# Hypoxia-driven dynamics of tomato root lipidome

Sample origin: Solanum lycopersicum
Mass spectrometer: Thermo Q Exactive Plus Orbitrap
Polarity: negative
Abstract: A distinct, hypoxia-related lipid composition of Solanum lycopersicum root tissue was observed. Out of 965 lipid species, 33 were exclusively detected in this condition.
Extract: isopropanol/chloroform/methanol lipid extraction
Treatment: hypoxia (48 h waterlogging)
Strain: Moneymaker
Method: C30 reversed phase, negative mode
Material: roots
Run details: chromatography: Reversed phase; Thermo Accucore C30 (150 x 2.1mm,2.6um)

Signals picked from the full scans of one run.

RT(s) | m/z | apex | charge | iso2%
62 | 168.0291 | 1.6e5 | - | -
62 | 225.0553 | 1.6e5 | - | -
62 | 217.1439 | 1.6e5 | - | -
62 | 267.0874 | 1.3e5 | - | -
62 | 269.1757 | 1.3e5 | - | -
62 | 321.1707 | 9.6e4 | - | -
64 | 181.0861 | 2.6e5 | - | -
64 | 199.8824 | 2.0e5 | - | -
64 | 196.9307 | 1.9e5 | - | -
64 | 271.0279 | 1.7e5 | - | -
64 | 237.8877 | 8.4e4 | - | -
66 | 149.9356 | 3.5e5 | - | -
66 | 267.8987 | 2.8e5 | - | -
66 | 195.8766 | 2.7e5 | - | -
66 | 251.9035 | 2.5e5 | - | -
66 | 199.0757 | 2.3e5 | - | -
66 | 421.2079 | 2.3e5 | - | -
66 | 260.8392 | 1.8e5 | - | -
66 | 303.1448 | 1.6e5 | - | -
66 | 179.8815 | 1.5e5 | - | -
66 | 166.0498 | 1.5e5 | - | -
66 | 197.8846 | 1.5e5 | - | -
66 | 261.8353 | 1.2e5 | - | -
66 | 337.1281 | 1.0e5 | - | -
66 | 158.9897 | 7.5e4 | - | -
67 | 391.1431 | 3.4e5 | - | -
67 | 243.1599 | 2.8e5 | - | -
67 | 299.1499 | 2.5e5 | - | -
67 | 423.1636 | 1.3e5 | - | -
67 | 298.1658 | 1.1e5 | - | -
67 | 213.1489 | 8.6e4 | - | -
67 | 277.1442 | 6.0e4 | - | -
69 | 681.2973 | 4.6e5 | 1 | -
69 | 387.2864 | 4.0e5 | - | -
69 | 207.1384 | 2.4e5 | - | -
69 | 399.2022 | 2.4e5 | - | -
69 | 257.1755 | 2.3e5 | - | -
69 | 392.0932 | 2.2e5 | - | -
69 | 361.1634 | 1.9e5 | - | -
69 | 285.2070 | 1.7e5 | - | -
69 | 343.2124 | 1.7e5 | - | -
69 | 381.1529 | 1.5e5 | - | -
69 | 435.2233 | 1.4e5 | - | -
69 | 211.1333 | 1.3e5 | - | -
69 | 318.1920 | 1.3e5 | - | -
69 | 307.1913 | 9.4e4 | - | -
69 | 344.1710 | 7.9e4 | - | -
69 | 337.2024 | 7.8e4 | - | -
69 | 297.2069 | 7.6e4 | - | -
69 | 356.1711 | 7.2e4 | - | -
71 | 297.1529 | 5.1e5 | - | -
71 | 313.1656 | 4.2e5 | 1 | -
71 | 365.0729 | 4.1e5 | - | -
71 | 194.0814 | 2.9e5 | - | -
71 | 329.1521 | 2.8e5 | 1 | 43
71 | 357.2281 | 2.6e5 | - | -
71 | 313.2383 | 2.6e5 | - | -
71 | 201.1488 | 2.5e5 | - | -
71 | 333.1354 | 2.1e5 | - | -
71 | 242.0819 | 2.1e5 | - | -
71 | 195.1382 | 1.7e5 | - | -
71 | 271.1913 | 1.5e5 | - | -
71 | 209.1539 | 1.4e5 | - | -
71 | 439.0645 | 1.4e5 | - | -
71 | 322.1660 | 1.3e5 | - | -
71 | 355.2126 | 1.2e5 | - | -
71 | 281.1755 | 1.2e5 | - | -
71 | 411.1478 | 1.1e5 | - | -
71 | 360.2755 | 1.1e5 | - | -
71 | 215.1645 | 1.1e5 | - | -
71 | 397.1477 | 1.0e5 | - | -
71 | 158.9676 | 8.8e4 | - | -
71 | 225.1492 | 8.1e4 | - | -
71 | 287.2227 | 7.3e4 | - | -
71 | 361.1329 | 7.2e4 | - | -
71 | 410.0732 | 6.5e4 | - | -
71 | 128.0339 | 5.8e4 | - | -
72 | 155.8644 | 3.5e5 | - | -
72 | 122.8968 | 3.2e5 | - | -
72 | 169.8624 | 2.5e5 | - | -
72 | 234.8193 | 2.4e5 | - | -
72 | 660.3422 | 1.9e5 | 1 | -
72 | 171.8595 | 1.8e5 | - | -
72 | 239.0667 | 1.7e5 | - | -
72 | 428.0696 | 1.6e5 | - | -
72 | 215.0837 | 1.5e5 | - | -
72 | 479.2283 | 1.2e5 | - | -
72 | 146.9222 | 1.1e5 | - | -
72 | 269.7889 | 1.0e5 | - | -
72 | 249.1493 | 1.0e5 | - | -
72 | 243.0326 | 1.0e5 | - | -
72 | 236.8166 | 9.7e4 | - | -
72 | 552.0755 | 8.8e4 | - | -
72 | 138.8888 | 6.9e4 | - | -
72 | 210.8479 | 6.3e4 | - | -
72 | 409.1319 | 5.9e4 | - | -
74 | 153.8674 | 5.2e5 | - | -
74 | 255.1599 | 4.3e5 | 1 | -
74 | 369.1528 | 3.9e5 | 1 | -
74 | 293.8695 | 2.9e5 | - | -
